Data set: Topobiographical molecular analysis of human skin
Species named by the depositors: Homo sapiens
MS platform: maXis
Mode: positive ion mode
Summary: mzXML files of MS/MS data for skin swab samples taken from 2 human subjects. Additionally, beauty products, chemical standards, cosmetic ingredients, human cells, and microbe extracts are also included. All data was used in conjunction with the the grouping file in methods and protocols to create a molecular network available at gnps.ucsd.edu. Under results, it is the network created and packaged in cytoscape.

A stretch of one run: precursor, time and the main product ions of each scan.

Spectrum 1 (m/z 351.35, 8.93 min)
{"mzs": [90.67, 151.14, 183.94, 225.11, 236.49, 241.22, 260.88, 261.08, 265.14, 326.07, 342.20, 349.19, 349.28, 351.34],
 "intensities": [9, 7, 7, 7, 8, 8, 8, 8, 7, 7, 8, 100, 9, 14]}

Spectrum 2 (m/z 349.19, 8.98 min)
{"mzs": [100.26, 121.09, 140.11, 204.14, 219.91, 239.15, 258.03, 302.32, 308.20, 347.18, 347.25, 349.12, 349.18, 349.23],
 "intensities": [6, 5, 5, 5, 5, 6, 5, 5, 5, 6, 6, 7, 100, 5]}

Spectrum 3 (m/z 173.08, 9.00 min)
{"mzs": [112.89, 125.14, 128.96, 129.07, 134.96, 156.12, 156.41, 158.97, 167.23, 167.65, 171.06, 171.13, 171.16, 173.08],
 "intensities": [8, 6, 6, 7, 8, 8, 8, 7, 7, 6, 9, 7, 6, 100]}

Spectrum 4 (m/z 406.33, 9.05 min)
{"mzs": [123.05, 124.09, 183.07, 232.91, 294.09, 321.97, 349.18, 387.14, 387.31, 404.33, 404.71, 406.17, 406.33, 406.72],
 "intensities": [9, 9, 8, 8, 8, 9, 8, 8, 9, 12, 10, 10, 100, 10]}

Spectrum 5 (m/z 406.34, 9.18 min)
{"mzs": [106.28, 221.18, 230.49, 303.13, 322.03, 360.32, 364.22, 372.76, 380.52, 384.80, 386.32, 403.24, 406.27, 406.33],
 "intensities": [11, 12, 13, 10, 11, 15, 11, 12, 11, 12, 12, 11, 21, 100]}

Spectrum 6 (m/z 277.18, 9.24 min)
{"mzs": [92.33, 95.39, 118.82, 149.14, 165.13, 179.97, 193.63, 198.18, 230.97, 253.91, 255.14, 262.19, 277.11, 277.18],
 "intensities": [6, 6, 6, 6, 6, 6, 6, 5, 6, 5, 6, 6, 11, 100]}

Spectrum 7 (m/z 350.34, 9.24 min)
{"mzs": [89.36, 108.84, 141.13, 197.21, 281.61, 311.22, 316.62, 330.26, 332.59, 333.17, 342.98, 343.76, 350.19, 350.34],
 "intensities": [17, 16, 18, 17, 18, 17, 17, 17, 17, 16, 19, 16, 83, 100]}

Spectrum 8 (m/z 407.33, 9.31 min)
{"mzs": [193.09, 201.05, 250.18, 253.76, 266.17, 290.40, 358.32, 379.20, 383.26, 405.17, 405.26, 407.23, 407.29, 407.33],
 "intensities": [28, 29, 49, 30, 74, 29, 28, 31, 36, 45, 100, 54, 43, 92]}

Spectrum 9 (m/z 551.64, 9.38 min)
{"mzs": [219.02, 301.27, 321.21, 393.22, 436.32, 465.26, 472.88, 505.75, 511.92, 538.00, 539.51, 540.02, 549.62, 551.63],
 "intensities": [15, 18, 17, 18, 16, 16, 18, 16, 17, 20, 18, 16, 18, 100]}

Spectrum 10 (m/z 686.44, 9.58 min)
{"mzs": [139.11, 277.09, 301.87, 305.21, 349.34, 375.32, 377.27, 405.95, 429.09, 683.43, 684.12, 686.45, 686.69, 686.73],
 "intensities": [16, 13, 11, 13, 12, 12, 11, 12, 15, 11, 12, 100, 15, 12]}

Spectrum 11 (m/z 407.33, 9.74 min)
{"mzs": [217.10, 221.99, 262.35, 271.97, 340.22, 350.77, 360.32, 362.34, 376.33, 393.35, 405.18, 405.26, 407.25, 407.33],
 "intensities": [22, 21, 20, 23, 20, 22, 54, 20, 28, 29, 32, 100, 24, 45]}

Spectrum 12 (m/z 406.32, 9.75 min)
{"mzs": [129.99, 171.86, 216.06, 218.55, 236.99, 340.91, 360.33, 383.18, 391.26, 403.24, 406.17, 406.21, 406.33, 406.61],
 "intensities": [13, 9, 9, 9, 9, 9, 16, 9, 9, 12, 9, 10, 100, 9]}

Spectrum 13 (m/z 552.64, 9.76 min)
{"mzs": [101.90, 107.97, 109.10, 114.29, 241.23, 272.85, 327.17, 497.82, 528.00, 539.04, 550.35, 550.44, 550.63, 552.64],
 "intensities": [6, 6, 6, 6, 7, 7, 6, 7, 6, 6, 7, 7, 100, 17]}
